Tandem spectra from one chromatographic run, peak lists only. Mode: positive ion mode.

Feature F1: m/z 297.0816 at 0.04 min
Vs above 70% of base peak | 283.0298
S 30-70% | 281.0506
M 10-30% | 91.0574 225.0432 266.9990 267.9999 284.0308
W below 10% | 97.1018 166.8747 258.9789 265.0175 282.0520

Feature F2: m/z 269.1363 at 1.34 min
Vs above 70% of base peak | 269.1356
W below 10% | 75.0102 80.9480 81.0699 89.0596 105.0333 107.0856 113.9802 121.1014 136.0616 149.0960 187.0025 194.1144 209.0949 239.2089 245.0699 266.1942

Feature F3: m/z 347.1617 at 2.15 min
Vs above 70% of base peak | 347.1611
M 10-30% | 90.9767
W below 10% | 79.9921 80.9480 319.2807

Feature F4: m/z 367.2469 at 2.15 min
Vs above 70% of base peak | 367.2452
W below 10% | 90.9767 162.9976 199.1691

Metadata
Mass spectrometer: Q Exactive
Study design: Male C57BL/6N mice were exposed to five days of sleep disruption followed by recovery sleep, and fecal metabolomes were compared with control mice at baseline and at days 2 and 4 of recovery. The study asks whether sleep disruption changes the fecal metabolome and microbiome.
Sample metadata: method: C18 UHPLC, Q Exactive, positive mode; run type: blank
Project: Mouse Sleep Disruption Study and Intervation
